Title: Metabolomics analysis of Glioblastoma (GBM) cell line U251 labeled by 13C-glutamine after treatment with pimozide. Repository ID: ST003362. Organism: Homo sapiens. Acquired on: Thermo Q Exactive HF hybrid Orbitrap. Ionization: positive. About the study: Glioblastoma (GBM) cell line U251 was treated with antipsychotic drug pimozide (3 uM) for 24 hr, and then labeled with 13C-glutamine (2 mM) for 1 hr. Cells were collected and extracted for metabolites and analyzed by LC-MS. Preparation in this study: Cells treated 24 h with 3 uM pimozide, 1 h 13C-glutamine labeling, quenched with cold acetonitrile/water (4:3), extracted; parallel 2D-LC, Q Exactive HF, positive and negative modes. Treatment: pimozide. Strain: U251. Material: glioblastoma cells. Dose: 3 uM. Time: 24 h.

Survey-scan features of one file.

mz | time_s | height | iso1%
75.092 | 695 | 8.1e5 | -
568.290 | 696 | 2.3e5 | 32
196.094 | 702 | 2.5e5 | -
220.118 | 716 | 2.7e5 | -
125.059 | 716 | 2.2e5 | -
124.076 | 717 | 1.9e5 | -
364.701 | 717 | 2.0e5 | 41
209.078 | 719 | 3.5e5 | -
327.200 | 721 | 2.6e5 | -
235.117 | 722 | 2.3e5 | -
144.102 | 722 | 1.7e5 | -
301.104 | 722 | 1.8e5 | -
238.164 | 723 | 3.8e5 | -
60.064 | 724 | 4.0e5 | -
257.099 | 724 | 2.3e5 | -
252.144 | 724 | 8.6e5 | -
218.138 | 724 | 2.4e5 | -
205.154 | 726 | 2.3e5 | -
220.118 | 726 | 4.3e5 | -
155.154 | 727 | 3.3e5 | -
386.245 | 727 | 1.9e5 | -
284.170 | 728 | 9.7e5 | 14
254.159 | 729 | 2.6e5 | -
237.133 | 729 | 2.1e5 | -
553.047 | 729 | 1.8e5 | 39
709.931 | 731 | 8.9e5 | -
710.361 | 731 | 4.5e5 | -
827.919 | 731 | 1.3e6 | 122
828.420 | 731 | 1.1e6 | -
709.788 | 731 | 6.7e5 | -
710.218 | 731 | 6.3e5 | -
827.753 | 731 | 5.4e5 | 74
710.504 | 731 | 2.3e5 | -
190.089 | 731 | 1.9e5 | -
710.075 | 731 | 8.1e5 | -
831.583 | 731 | 3.1e5 | 113
709.645 | 731 | 2.4e5 | -
831.750 | 731 | 3.2e5 | 78
599.010 | 732 | 2.4e5 | -
228.099 | 732 | 2.7e5 | -
598.675 | 733 | 2.5e5 | -
550.335 | 733 | 2.1e5 | 29
208.154 | 734 | 1.7e5 | -
357.129 | 734 | 1.8e5 | -
313.161 | 734 | 2.0e5 | -
419.188 | 734 | 1.8e5 | -
191.127 | 735 | 2.5e5 | -
164.091 | 735 | 1.8e5 | -
147.168 | 735 | 8.7e5 | -
197.079 | 738 | 1.8e5 | -
311.146 | 738 | 2.4e5 | -
345.130 | 739 | 3.4e5 | -
299.089 | 739 | 3.1e5 | -
204.227 | 739 | 3.7e5 | -
210.170 | 741 | 3.2e5 | -
215.125 | 741 | 6.5e5 | -
269.136 | 742 | 3.0e5 | -
257.099 | 744 | 9.5e5 | 11
273.073 | 744 | 1.7e5 | -
217.107 | 744 | 2.7e5 | -
576.845 | 744 | 1.9e5 | -
190.089 | 744 | 9.5e5 | 10
623.368 | 745 | 1.8e5 | 29
296.258 | 745 | 3.0e5 | 22
280.263 | 746 | 3.8e5 | -
313.143 | 747 | 1.9e5 | -
377.227 | 749 | 1.9e5 | -
459.222 | 749 | 2.0e5 | -
282.279 | 749 | 8.1e5 | -
385.183 | 749 | 3.1e5 | -
149.023 | 749 | 2.3e5 | -
279.159 | 749 | 2.1e5 | -
489.232 | 749 | 1.8e5 | -
322.185 | 749 | 6.9e5 | -
318.190 | 749 | 3.1e5 | -
823.425 | 749 | 2.7e5 | 113
415.194 | 749 | 2.5e5 | 25
392.227 | 749 | 2.1e5 | -
410.238 | 749 | 2.5e5 | 30
366.210 | 749 | 1.9e5 | -
401.178 | 750 | 2.0e5 | 25
393.223 | 750 | 1.8e5 | -
127.075 | 750 | 1.8e5 | -
97.065 | 750 | 8.2e5 | -
336.201 | 750 | 5.6e5 | -
823.592 | 750 | 4.0e5 | -
115.075 | 750 | 4.0e5 | -
380.227 | 750 | 3.2e5 | -
334.185 | 750 | 3.0e5 | -
109.101 | 750 | 2.7e5 | -
113.059 | 750 | 2.7e5 | -
823.926 | 750 | 2.7e5 | -
477.232 | 750 | 2.5e5 | 24
304.175 | 750 | 2.5e5 | -
327.141 | 750 | 2.4e5 | -
426.233 | 750 | 2.4e5 | 36
431.191 | 750 | 2.3e5 | -
365.227 | 750 | 2.1e5 | -
396.222 | 750 | 2.1e5 | 30
348.200 | 750 | 1.8e5 | -
